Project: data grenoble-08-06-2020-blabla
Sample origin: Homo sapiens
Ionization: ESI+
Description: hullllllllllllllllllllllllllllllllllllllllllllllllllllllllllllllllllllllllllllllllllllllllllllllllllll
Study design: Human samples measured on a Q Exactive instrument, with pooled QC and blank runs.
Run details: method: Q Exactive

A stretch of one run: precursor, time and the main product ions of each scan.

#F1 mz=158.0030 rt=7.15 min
78.998 115
97.008 451
106.992 272
112.112 36
120.024 44
125.003 999
130.008 52
148.018 142

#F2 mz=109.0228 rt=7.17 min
67.055 108
74.998 57
77.002 82
81.070 39
86.007 999
87.005 388
95.012 133
96.010 55
98.014 126
109.023 39

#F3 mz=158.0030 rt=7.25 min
78.998 133
97.008 421
106.992 257
112.112 48
120.024 48
125.003 999
130.008 51
148.018 146

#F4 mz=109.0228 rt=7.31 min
67.055 105
74.998 54
77.001 103
81.070 32
86.007 999
87.005 451
95.012 139
96.010 65
98.014 164
109.023 65

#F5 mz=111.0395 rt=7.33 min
77.999 57
79.000 40
83.061 40
87.005 523
88.005 999
96.010 81
97.010 764
99.014 138
100.012 43
106.015 45

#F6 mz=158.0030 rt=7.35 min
55.935 33
78.998 107
97.008 418
106.992 242
112.112 50
120.024 43
125.003 999
130.008 47
148.018 148

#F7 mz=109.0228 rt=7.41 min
67.055 70
74.998 48
77.002 85
86.007 999
87.005 391
95.012 148
96.010 63
98.014 128
109.023 52

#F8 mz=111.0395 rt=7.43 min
68.050 36
79.000 40
83.061 49
87.005 583
88.005 999
96.010 55
97.010 787
99.014 117
100.012 37
106.015 42

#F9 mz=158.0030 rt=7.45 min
78.998 111
97.008 398
106.992 252
112.112 46
120.024 48
125.003 999
130.008 52
148.018 122

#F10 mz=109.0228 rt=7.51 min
67.055 81
74.998 44
77.002 74
86.007 999
87.005 354
95.012 143
96.009 48
98.014 135
109.023 51

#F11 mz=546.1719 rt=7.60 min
72.938 132
113.964 999
131.974 515
154.990 185
184.073 141
211.931 277
234.947 188
343.135 622
464.118 867
505.145 653

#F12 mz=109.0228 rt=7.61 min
67.055 48
77.002 79
77.999 33
86.007 999
87.005 412
95.012 140
96.010 48
98.014 78
109.023 48

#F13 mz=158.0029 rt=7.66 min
55.935 46
78.998 116
97.008 435
106.992 253
112.112 55
120.024 44
125.003 999
130.008 43
148.018 137

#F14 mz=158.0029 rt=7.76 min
57.071 82
78.998 128
97.008 416
102.092 211
106.992 244
112.112 42
120.024 41
125.003 999
130.008 49
148.018 115

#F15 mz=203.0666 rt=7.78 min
183.060 456
201.051 107
203.067 999

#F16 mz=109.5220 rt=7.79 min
77.999 89
86.007 68
87.005 999
96.010 150

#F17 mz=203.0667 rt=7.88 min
183.060 419
201.051 103
203.067 999

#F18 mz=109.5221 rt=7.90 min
77.999 73
86.007 66
87.005 999
96.010 125

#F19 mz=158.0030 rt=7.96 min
55.935 33
78.998 114
97.008 430
106.992 243
112.112 51
120.024 49
125.003 999
130.008 57
148.018 159

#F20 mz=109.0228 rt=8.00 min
74.998 46
77.002 88
86.007 999
87.005 424
95.012 145
96.010 63
98.014 87
109.023 34

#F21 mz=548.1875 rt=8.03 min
72.938 152
113.964 999
131.974 538
154.990 212
211.931 332
234.947 243
345.151 344
466.134 229
507.161 853
548.188 156

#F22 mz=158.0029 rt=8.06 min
55.935 38
78.998 110
97.008 450
106.992 280
112.112 53
120.024 52
125.003 999
130.008 51
148.018 154

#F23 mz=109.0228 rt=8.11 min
67.055 33
74.998 32
77.002 90
77.999 42
86.007 999
87.005 391
95.012 124
96.010 38
98.014 100
109.023 57

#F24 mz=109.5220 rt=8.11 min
77.999 92
86.007 74
87.005 999
96.010 151

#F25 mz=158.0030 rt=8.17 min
55.935 42
78.998 122
97.008 430
106.992 266
112.112 50
120.024 51
125.003 999
130.008 52
148.018 138

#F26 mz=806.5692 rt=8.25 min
60.082 87
71.074 50
86.097 456
125.000 259
184.073 999
806.567 703

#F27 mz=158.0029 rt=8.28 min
55.935 40
78.998 118
97.008 424
106.992 242
112.076 30
112.112 57
120.024 47
125.003 999
130.008 58
148.018 154

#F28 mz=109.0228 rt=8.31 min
77.002 81
86.007 999
87.005 389
95.012 130
96.010 52
98.014 67

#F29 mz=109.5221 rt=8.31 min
77.999 98
86.007 62
87.005 999
96.010 130

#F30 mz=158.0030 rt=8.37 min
55.935 38
78.998 108
97.008 403
106.992 248
112.112 55
120.024 45
125.003 999
130.008 52
148.018 147
